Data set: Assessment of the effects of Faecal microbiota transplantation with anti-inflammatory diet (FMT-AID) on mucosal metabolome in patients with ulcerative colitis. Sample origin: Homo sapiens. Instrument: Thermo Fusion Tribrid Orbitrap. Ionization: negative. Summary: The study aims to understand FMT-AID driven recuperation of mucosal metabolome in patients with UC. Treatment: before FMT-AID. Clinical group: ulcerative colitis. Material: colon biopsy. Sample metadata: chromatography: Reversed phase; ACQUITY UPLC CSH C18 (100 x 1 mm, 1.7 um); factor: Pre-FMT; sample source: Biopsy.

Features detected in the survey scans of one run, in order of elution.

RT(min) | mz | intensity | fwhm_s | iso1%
12.27 | 234.912 | 2.0e4 | 73 | -
12.27 | 216.937 | 1.9e4 | 96 | -
12.27 | 114.990 | 1.5e4 | 86 | -
12.30 | 119.947 | 1.6e5 | 80 | -
12.30 | 306.919 | 4.1e4 | 87 | -
12.30 | 329.849 | 3.5e4 | 47 | -
12.30 | 294.954 | 3.2e4 | 65 | -
12.30 | 384.936 | 3.0e4 | 86 | -
12.30 | 224.803 | 1.7e4 | 30 | -
12.30 | 339.878 | 1.6e4 | 45 | -
12.33 | 225.062 | 1.2e5 | 42 | -
12.33 | 104.954 | 1.1e5 | 103 | -
12.33 | 235.858 | 6.2e4 | 51 | -
12.33 | 207.967 | 3.5e4 | 44 | -
12.33 | 116.071 | 1.6e4 | 59 | -
12.33 | 243.062 | 1.5e4 | 25 | -
12.35 | 121.944 | 6.0e4 | 61 | -
12.35 | 170.944 | 2.0e4 | 91 | -
12.35 | 240.929 | 1.9e4 | 77 | -
12.35 | 215.033 | 1.8e4 | 26 | -
12.35 | 221.903 | 1.6e4 | 98 | -
12.38 | 148.950 | 4.5e4 | 94 | -
12.38 | 226.996 | 3.5e4 | 61 | -
12.38 | 243.890 | 2.7e4 | 63 | -
12.41 | 233.861 | 9.1e4 | 56 | -
12.41 | 253.919 | 2.7e4 | 51 | -
12.41 | 446.073 | 1.8e4 | 65 | -
12.44 | 136.863 | 1.7e5 | 23 | -
12.44 | 279.867 | 5.5e4 | 51 | -
12.44 | 438.567 | 2.7e4 | 45 | -
12.44 | 112.987 | 1.9e4 | 28 | -
12.44 | 240.911 | 1.8e4 | 59 | -
12.47 | 138.980 | 4.4e4 | 59 | -
12.47 | 138.860 | 3.0e4 | 37 | -
12.47 | 271.929 | 2.0e4 | 65 | -
12.53 | 136.964 | 5.0e4 | 61 | -
12.53 | 257.007 | 3.0e4 | 72 | -
12.53 | 118.932 | 2.5e4 | 16 | -
12.53 | 131.951 | 2.1e4 | 65 | -
12.56 | 271.835 | 1.6e5 | 66 | -
12.59 | 191.860 | 9.3e4 | 64 | -
12.59 | 273.832 | 5.0e4 | 72 | -
12.59 | 281.864 | 4.0e4 | 61 | -
12.59 | 193.952 | 3.9e4 | 63 | -
12.59 | 167.928 | 2.3e4 | 63 | -
12.59 | 238.937 | 1.8e4 | 63 | -
12.61 | 177.957 | 8.4e4 | 68 | -
12.61 | 171.832 | 7.5e4 | 36 | -
12.61 | 195.854 | 3.0e4 | 70 | -
12.61 | 304.526 | 2.9e4 | 61 | -
12.61 | 289.934 | 2.1e4 | 49 | -
12.61 | 205.883 | 1.9e4 | 70 | -
12.61 | 176.884 | 1.8e4 | 89 | -
12.64 | 203.886 | 1.3e5 | 61 | -
12.64 | 154.898 | 4.2e4 | 84 | -
12.64 | 490.818 | 3.9e4 | 63 | -
12.64 | 324.037 | 3.4e4 | 57 | -
12.64 | 173.829 | 2.1e4 | 56 | -
12.64 | 150.889 | 2.0e4 | 68 | -
12.64 | 150.947 | 1.8e4 | 100 | -
12.67 | 169.834 | 1.9e5 | 45 | -
12.67 | 167.837 | 1.8e5 | 54 | -
12.67 | 219.951 | 4.9e4 | 73 | -
12.67 | 617.960 | 4.5e4 | 89 | -
12.67 | 157.899 | 2.2e4 | 63 | -
12.67 | 166.975 | 2.0e4 | 72 | -
12.67 | 143.935 | 1.8e4 | 26 | -
12.70 | 136.863 | 1.0e5 | 14 | -
12.70 | 154.928 | 2.6e4 | 84 | -
12.73 | 201.889 | 1.9e5 | 63 | -
12.73 | 333.043 | 3.9e4 | 56 | -
12.76 | 92.928 | 1.0e5 | 75 | -
12.76 | 315.834 | 7.7e4 | 87 | -
12.79 | 211.918 | 2.1e5 | 61 | -
12.79 | 157.863 | 1.2e5 | 59 | -
12.79 | 193.857 | 9.2e4 | 59 | -
12.79 | 222.948 | 1.5e4 | 77 | -
12.79 | 651.098 | 1.5e4 | 78 | -
12.82 | 153.868 | 2.2e5 | 87 | -
12.82 | 155.865 | 1.4e5 | 87 | -
12.82 | 213.915 | 6.4e4 | 59 | -
12.82 | 650.053 | 2.5e4 | 54 | -
12.82 | 156.866 | 1.7e4 | 86 | -
12.85 | 628.071 | 1.4e5 | 61 | 20
12.85 | 317.831 | 5.9e4 | 84 | -
12.85 | 325.537 | 5.6e4 | 61 | 23
12.85 | 174.887 | 5.3e4 | 96 | -
12.85 | 217.850 | 2.6e4 | 71 | -
12.85 | 338.875 | 1.6e4 | 68 | -
12.88 | 159.860 | 6.3e4 | 66 | -
12.88 | 260.816 | 2.3e4 | 59 | -
12.88 | 143.935 | 1.8e4 | 12 | -
12.88 | 268.848 | 1.6e4 | 47 | -
12.90 | 667.093 | 1.3e5 | 73 | 22
12.90 | 122.894 | 1.2e5 | 66 | -
12.90 | 135.902 | 1.1e5 | 70 | -
12.90 | 325.862 | 5.0e4 | 94 | -
12.90 | 277.877 | 4.1e4 | 84 | -
12.90 | 220.845 | 2.6e4 | 73 | -
12.93 | 221.842 | 2.8e5 | 75 | -
12.93 | 125.873 | 2.0e5 | 63 | -
12.93 | 127.870 | 1.1e5 | 65 | -
12.93 | 187.874 | 9.6e4 | 65 | -
12.93 | 94.925 | 6.7e4 | 77 | -
12.93 | 231.871 | 5.9e4 | 84 | -
12.93 | 261.813 | 4.4e4 | 65 | -
12.93 | 116.931 | 3.1e4 | 51 | -
12.93 | 266.851 | 2.4e4 | 61 | -
12.93 | 206.840 | 2.4e4 | 52 | -
12.93 | 196.811 | 2.1e4 | 51 | -
12.93 | 129.867 | 1.9e4 | 45 | -
12.93 | 610.060 | 1.5e4 | 70 | -
12.96 | 267.848 | 2.3e5 | 71 | -
12.96 | 164.836 | 1.2e5 | 77 | -
12.96 | 161.850 | 9.3e4 | 56 | -
12.96 | 179.842 | 7.8e4 | 56 | -
12.96 | 258.819 | 7.0e4 | 59 | -
12.96 | 154.869 | 2.3e4 | 56 | -
12.96 | 251.822 | 1.5e4 | 61 | -
12.99 | 229.874 | 1.9e5 | 85 | -
12.99 | 201.802 | 1.2e5 | 40 | -
12.99 | 177.845 | 8.9e4 | 51 | -
12.99 | 256.822 | 6.9e4 | 66 | -
12.99 | 211.831 | 3.7e4 | 52 | -
12.99 | 165.844 | 2.7e4 | 52 | -
12.99 | 241.793 | 1.5e4 | 58 | -
13.02 | 275.880 | 1.2e5 | 84 | -
13.02 | 163.847 | 9.1e4 | 52 | -
13.02 | 124.891 | 3.3e4 | 63 | -
13.02 | 689.075 | 3.1e4 | 75 | -
13.02 | 477.566 | 2.0e4 | 58 | -
13.02 | 91.005 | 1.6e4 | 61 | -
13.02 | 222.842 | 1.6e4 | 78 | -
13.05 | 203.844 | 7.0e4 | 52 | -
13.05 | 158.847 | 2.3e4 | 75 | -
13.08 | 227.894 | 1.1e5 | 61 | -
13.08 | 253.827 | 6.3e4 | 58 | -
13.08 | 221.852 | 6.3e4 | 44 | -
13.08 | 137.899 | 3.3e4 | 78 | -
13.11 | 193.815 | 5.3e4 | 51 | -
13.11 | 607.079 | 5.1e4 | 91 | -
13.11 | 75.009 | 2.8e4 | 78 | -
13.11 | 489.572 | 2.7e4 | 63 | -
13.11 | 181.839 | 2.5e4 | 51 | -
13.11 | 225.846 | 2.0e4 | 37 | -
13.11 | 164.897 | 1.9e4 | 28 | -
13.14 | 154.919 | 6.9e4 | 70 | -
13.14 | 189.871 | 6.5e4 | 65 | -
13.14 | 219.863 | 5.4e4 | 61 | -
13.16 | 223.849 | 5.8e4 | 40 | -
13.16 | 223.839 | 4.2e4 | 78 | -
13.16 | 269.845 | 3.9e4 | 66 | -
13.16 | 208.837 | 2.3e4 | 51 | -
13.19 | 222.852 | 1.9e4 | 37 | -
13.22 | 213.873 | 3.4e4 | 70 | -
13.29 | 342.825 | 1.6e4 | 71 | -
13.92 | 170.871 | 2.4e5 | 7 | -
13.92 | 136.910 | 1.9e5 | 7 | -
13.92 | 126.881 | 1.6e5 | 5 | -
13.92 | 182.897 | 1.1e5 | 7 | -
